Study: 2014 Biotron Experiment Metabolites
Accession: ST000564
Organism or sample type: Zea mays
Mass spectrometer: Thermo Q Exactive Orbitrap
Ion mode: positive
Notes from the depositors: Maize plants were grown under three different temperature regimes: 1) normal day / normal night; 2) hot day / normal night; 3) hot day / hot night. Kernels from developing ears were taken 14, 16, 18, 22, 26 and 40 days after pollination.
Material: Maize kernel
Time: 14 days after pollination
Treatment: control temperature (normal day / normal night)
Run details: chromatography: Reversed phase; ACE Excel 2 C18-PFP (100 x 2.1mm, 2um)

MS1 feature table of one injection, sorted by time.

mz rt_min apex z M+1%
161.0949 17.07 4.6e5 - -
200.0932 17.07 4.1e5 - -
115.0507 17.07 3.2e5 - -
166.0851 17.07 3.0e5 - -
152.0777 17.07 1.5e5 - -
150.0982 17.07 1.5e5 - -
124.0637 17.07 9.6e5 - -
199.0855 17.07 2.2e5 1 12
82.0425 17.07 1.5e5 - -
122.0480 17.08 4.8e5 - -
93.0455 17.08 3.5e5 - -
108.0982 17.08 3.0e5 - -
104.0376 17.08 2.0e5 - -
108.0399 17.08 1.8e5 - -
115.0759 17.08 1.5e5 - -
122.0843 17.08 9.9e4 - -
137.0825 17.09 7.2e5 - -
175.0878 17.09 3.2e5 - -
112.0511 17.09 2.2e5 - -
85.0532 17.09 1.3e5 - -
206.1165 17.09 1.7e6 1 11
220.1196 17.09 1.1e6 1 13
248.1142 17.09 2.0e5 - -
107.0730 17.09 1.6e5 - -
102.0555 17.09 1.3e5 - -
138.0663 17.10 1.8e6 1 9
168.0906 17.10 3.0e5 - -
204.0871 17.10 1.1e5 - -
106.0407 17.10 1.1e5 - -
79.0300 17.10 1.4e6 - -
111.0558 17.10 1.4e6 - -
243.1356 17.10 1.4e6 - -
125.0825 17.10 1.2e6 - -
95.0566 17.10 9.4e5 - -
154.0934 17.10 8.7e5 - -
137.0824 17.10 7.0e5 - -
215.1170 17.10 6.0e5 1 13
173.0825 17.10 3.2e5 - -
135.0964 17.10 1.9e5 - -
203.1060 17.10 1.7e5 - -
154.0869 17.10 1.4e5 - -
107.0581 17.10 1.4e5 - -
187.0980 17.10 1.2e5 - -
109.0657 17.11 4.6e5 - -
82.0426 17.11 2.1e5 - -
81.0580 17.11 1.3e5 - -
225.0983 17.11 2.3e5 - -
137.0950 17.11 1.4e5 - -
177.1034 17.12 1.1e6 1 8
152.0821 17.12 5.9e5 - -
180.0903 17.12 3.9e5 - -
113.0606 17.12 2.1e5 - -
118.0529 17.12 2.0e5 - -
244.1386 17.12 1.9e5 - -
152.1060 17.12 1.3e5 - -
218.1164 17.12 1.1e5 - -
163.0854 17.12 1.0e5 - -
190.1087 17.13 1.3e6 - -
113.0967 17.13 2.0e5 - -
121.0532 17.13 1.2e5 - -
134.0675 17.14 1.3e6 - -
148.0827 17.14 5.4e5 - -
166.0613 17.14 3.6e5 - -
108.0811 17.14 2.2e5 - -
163.0846 17.14 1.1e5 - -
166.1090 17.14 3.1e5 - -
191.1122 17.14 1.3e5 - -
149.0589 17.14 1.2e5 - -
127.1121 17.14 1.1e5 - -
122.0592 17.15 1.2e6 - -
120.0687 17.15 3.1e5 - -
109.0666 17.15 3.0e5 1 8
125.0350 17.15 1.9e5 - -
123.0431 17.15 3.6e5 - -
123.1169 17.16 1.3e5 - -
207.0878 17.16 2.3e5 - -
123.0758 17.16 2.2e5 - -
121.0765 17.16 1.4e5 - -
123.1153 17.16 1.2e5 - -
106.0407 17.16 1.2e5 - -
95.0501 17.17 2.9e5 - -
144.0658 17.17 2.6e5 - -
108.0564 17.17 1.1e6 - -
149.0444 17.18 1.3e5 - -
150.0664 17.18 1.2e6 1 8
175.0980 17.18 5.2e5 - -
135.0464 17.18 2.0e5 - -
95.0862 17.18 1.8e5 - -
121.0532 17.18 1.7e5 - -
176.1692 17.18 1.4e5 - -
178.1089 17.18 9.9e4 - -
135.1205 17.19 4.5e5 - -
149.1301 17.19 2.7e5 - -
149.0626 17.19 2.7e5 - -
118.0529 17.19 2.7e5 - -
161.1359 17.19 2.4e5 - -
163.0855 17.19 1.6e5 - -
126.0427 17.19 1.3e5 - -
148.0744 17.19 3.3e5 - -
161.0600 17.19 2.1e5 - -
129.0550 17.19 1.9e5 - -
95.0247 17.19 1.3e5 - -
135.0752 17.20 6.9e5 - -
161.0769 17.20 5.0e5 - -
135.0386 17.20 4.9e5 - -
149.0352 17.20 2.7e5 - -
149.1023 17.20 2.5e5 - -
107.0489 17.20 2.2e5 - -
107.0580 17.20 1.8e5 - -
107.0730 17.20 1.6e5 - -
123.0942 17.20 1.3e5 - -
135.1219 17.20 4.3e5 - -
149.1320 17.20 2.0e5 - -
135.1144 17.20 1.8e5 - -
107.0909 17.20 1.3e5 - -
135.0475 17.20 1.2e5 - -
108.0570 17.21 7.9e5 - -
135.1123 17.22 2.3e5 - -
107.0320 17.22 1.5e5 - -
149.1211 17.22 1.3e5 - -
190.0852 17.22 1.0e5 - -
94.0726 17.22 9.8e4 - -
135.0966 17.22 4.5e5 - -
161.1258 17.22 1.2e5 - -
125.0826 17.23 3.3e5 - -
161.1046 17.23 2.1e5 - -
161.0770 17.24 3.3e5 - -
95.0502 17.24 2.4e5 - -
135.0376 17.26 4.7e5 - -
161.0601 17.27 2.8e5 - -
161.0287 17.27 2.5e5 - -
149.0341 17.27 2.5e5 - -
135.0456 17.27 1.9e5 - -
85.0529 17.27 1.4e5 - -
95.0501 17.27 2.5e5 - -
85.0291 17.30 2.1e5 - -
125.0825 17.31 1.0e5 - -
149.0941 17.33 6.6e5 - -
149.0356 17.33 1.6e5 - -
149.0437 17.33 9.9e4 - -
135.0752 17.33 7.0e5 - -
135.1211 17.33 4.6e5 - -
161.1370 17.33 2.4e5 - -
121.0532 17.33 2.2e5 - -
135.0463 17.33 1.9e5 - -
125.0826 17.34 1.3e5 - -
161.0271 17.34 2.1e5 - -
118.0529 17.35 3.8e5 - -
149.0341 17.35 2.4e5 - -
137.0861 17.36 2.8e5 - -
135.0452 17.36 2.0e5 - -
121.0532 17.37 2.1e5 - -
125.0826 17.37 9.8e4 - -
135.1118 17.37 2.1e5 - -
149.1021 17.37 1.9e5 - -
120.0525 17.37 1.2e5 - -
149.1208 17.37 1.0e5 - -
135.1217 17.38 4.4e5 - -
118.0529 17.38 2.7e5 - -
149.1314 17.38 2.0e5 - -
135.1152 17.40 1.0e5 - -
123.0758 17.41 1.5e5 - -
95.0502 17.42 3.4e5 1 15
121.0532 17.42 2.2e5 - -
118.0529 17.43 3.2e5 - -
125.0826 17.43 1.1e5 - -
135.1110 17.44 1.4e5 - -
94.0768 17.46 1.8e5 - -
149.1210 17.46 1.1e5 - -
135.0391 17.47 3.1e5 - -
95.0609 17.48 1.6e6 - -
118.0530 17.48 2.8e5 - -
135.1199 17.49 4.0e5 - -
